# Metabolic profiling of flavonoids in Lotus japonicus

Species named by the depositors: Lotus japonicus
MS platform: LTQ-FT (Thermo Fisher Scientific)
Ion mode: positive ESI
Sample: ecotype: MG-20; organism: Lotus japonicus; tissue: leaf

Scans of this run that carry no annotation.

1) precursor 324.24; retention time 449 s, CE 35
118.04: 45; 207.06: 100; 208.17: 7; 232.87: 4; 260.99: 7; 268.23: 25; 269.20: 5; 279.08: 6; 304.90: 9

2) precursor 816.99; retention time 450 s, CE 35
242.09: 7; 244.15: 5; 259.93: 4; 344.02: 10; 346.01: 17; 347.97: 7; 437.95: 42; 439.10: 10; 440.00: 100; 440.96: 17; 441.94: 44; 442.99: 5; 455.33: 6; 457.01: 5; 457.70: 8; 531.95: 5; 533.96: 16; 534.80: 4; 536.03: 5; 619.14: 8

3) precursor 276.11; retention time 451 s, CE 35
150.16: 4; 176.24: 5; 180.12: 8; 182.11: 5; 184.15: 5; 196.15: 7; 198.27: 8; 208.17: 18; 212.12: 6; 226.09: 8; 230.16: 100; 231.13: 10; 240.08: 9; 244.25: 5; 258.11: 17

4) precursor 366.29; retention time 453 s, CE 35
249.00: 100; 249.96: 7; 347.05: 5

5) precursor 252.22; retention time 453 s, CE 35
154.33: 10; 183.28: 7; 184.05: 7; 207.09: 100; 208.09: 10; 234.99: 5

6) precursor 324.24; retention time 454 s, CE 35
118.08: 43; 207.04: 100; 208.11: 6; 232.91: 4; 261.05: 13; 268.24: 42; 269.16: 7; 276.98: 6; 278.96: 11; 286.85: 4; 304.93: 12

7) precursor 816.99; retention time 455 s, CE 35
242.13: 8; 344.09: 11; 346.03: 19; 347.93: 5; 437.97: 38; 439.92: 100; 441.10: 18; 442.00: 34; 455.70: 5; 457.08: 6; 457.84: 5; 459.05: 5; 531.90: 5; 533.81: 13; 535.93: 6; 618.99: 6

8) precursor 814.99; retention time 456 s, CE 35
242.14: 7; 343.98: 22; 346.02: 24; 347.99: 4; 437.93: 100; 439.11: 23; 440.02: 90; 441.05: 9; 441.95: 15; 455.54: 10; 456.81: 5; 457.60: 6; 531.95: 16; 533.98: 15; 617.07: 6; 619.01: 5

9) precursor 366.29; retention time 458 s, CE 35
249.00: 100; 250.11: 4; 346.97: 9; 349.17: 5

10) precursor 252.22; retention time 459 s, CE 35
154.38: 9; 183.97: 10; 207.03: 100; 207.99: 11

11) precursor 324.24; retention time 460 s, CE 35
118.11: 43; 207.09: 100; 208.11: 9; 232.91: 9; 260.99: 19; 263.06: 4; 268.18: 76; 269.26: 16; 276.94: 16; 278.22: 6; 279.00: 17; 286.98: 7; 304.90: 21

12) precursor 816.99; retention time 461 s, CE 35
242.05: 6; 343.94: 10; 345.98: 23; 347.97: 7; 437.93: 52; 439.11: 14; 439.98: 100; 441.07: 19; 441.97: 43; 443.03: 5; 455.63: 8; 456.88: 7; 457.68: 6; 459.69: 6; 531.98: 6; 534.00: 15; 535.91: 6; 618.99: 6

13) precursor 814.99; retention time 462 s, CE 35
242.15: 8; 342.00: 6; 343.91: 19; 346.07: 17; 437.92: 100; 438.95: 17; 439.96: 96; 440.94: 8; 442.02: 18; 455.52: 12; 456.96: 5; 457.69: 11; 531.97: 15; 533.13: 5; 534.10: 14; 617.16: 6; 619.14: 8

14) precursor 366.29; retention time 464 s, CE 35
249.03: 100; 250.15: 5; 346.98: 18; 349.08: 12

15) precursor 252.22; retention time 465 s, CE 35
154.22: 5; 184.05: 5; 207.07: 100; 208.35: 10

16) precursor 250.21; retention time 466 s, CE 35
101.10: 6; 114.94: 31; 117.01: 13; 154.08: 21; 172.96: 100; 173.98: 12; 174.98: 7; 183.04: 4; 231.04: 5

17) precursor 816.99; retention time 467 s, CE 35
242.18: 5; 244.05: 5; 343.86: 10; 346.00: 19; 348.07: 5; 437.99: 44; 438.97: 10; 439.97: 100; 440.93: 15; 441.89: 40; 442.95: 4; 443.84: 4; 455.75: 4; 456.85: 4; 457.68: 9; 458.99: 5; 532.01: 6; 533.97: 13; 535.23: 5; 536.06: 5; 619.01: 7

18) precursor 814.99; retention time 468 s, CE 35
242.18: 7; 342.07: 4; 344.02: 21; 346.04: 13; 437.93: 96; 439.02: 16; 439.96: 100; 440.98: 9; 442.01: 18; 455.61: 7; 457.59: 10; 532.04: 15; 534.08: 17; 617.04: 5; 619.06: 4

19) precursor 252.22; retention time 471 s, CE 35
154.22: 5; 207.04: 100; 208.14: 10

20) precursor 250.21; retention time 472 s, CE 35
101.08: 5; 114.98: 30; 117.04: 12; 154.06: 10; 173.04: 100; 174.19: 10; 175.02: 8; 204.86: 5; 230.91: 7

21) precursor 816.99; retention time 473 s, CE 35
242.14: 5; 244.23: 4; 343.98: 12; 345.95: 18; 348.00: 5; 437.97: 46; 439.12: 8; 440.02: 100; 440.98: 16; 441.98: 40; 442.99: 5; 455.59: 4; 457.67: 7; 459.64: 4; 532.00: 6; 533.97: 14; 534.92: 5; 535.92: 7; 619.11: 8

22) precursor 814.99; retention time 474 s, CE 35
242.11: 6; 343.92: 15; 345.90: 18; 437.95: 86; 439.01: 17; 440.03: 100; 440.98: 12; 441.96: 17; 455.44: 10; 457.57: 8; 531.93: 14; 533.26: 6; 533.99: 14; 617.02: 5; 618.98: 6

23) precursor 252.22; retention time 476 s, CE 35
207.10: 100; 208.13: 12; 210.02: 5

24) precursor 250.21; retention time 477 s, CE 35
114.99: 35; 117.13: 13; 173.04: 100; 174.01: 13; 175.07: 8; 204.83: 5; 231.00: 5

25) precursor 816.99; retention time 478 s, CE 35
242.04: 7; 244.11: 6; 343.98: 13; 346.06: 14; 348.05: 6; 437.93: 50; 439.13: 13; 439.93: 100; 440.93: 21; 441.95: 44; 455.55: 5; 457.66: 5; 531.93: 4; 533.96: 16; 619.05: 7

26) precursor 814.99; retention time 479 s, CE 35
242.18: 8; 343.94: 16; 345.94: 20; 437.96: 100; 439.03: 22; 439.94: 97; 440.96: 12; 441.95: 15; 455.77: 5; 456.52: 5; 457.52: 10; 532.00: 14; 533.98: 16; 617.16: 5; 619.17: 6; 720.72: 5

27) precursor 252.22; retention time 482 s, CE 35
207.07: 100; 208.12: 10; 209.96: 4

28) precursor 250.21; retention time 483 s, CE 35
100.95: 8; 114.95: 33; 117.06: 12; 173.00: 100; 174.07: 13; 175.01: 8; 204.75: 4; 231.02: 6

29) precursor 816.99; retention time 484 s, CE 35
242.15: 7; 343.98: 11; 346.00: 19; 348.00: 6; 437.97: 43; 439.11: 9; 439.96: 100; 440.93: 19; 441.94: 42; 443.99: 5; 455.71: 5; 457.42: 16; 531.92: 6; 534.10: 14; 535.03: 5; 535.97: 8; 617.25: 6; 619.11: 6

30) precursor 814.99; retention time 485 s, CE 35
242.12: 9; 343.91: 21; 346.02: 16; 348.06: 6; 437.93: 100; 438.94: 16; 439.96: 96; 441.00: 10; 441.95: 17; 455.52: 11; 457.62: 6; 531.95: 11; 533.92: 17; 617.14: 7; 619.20: 5
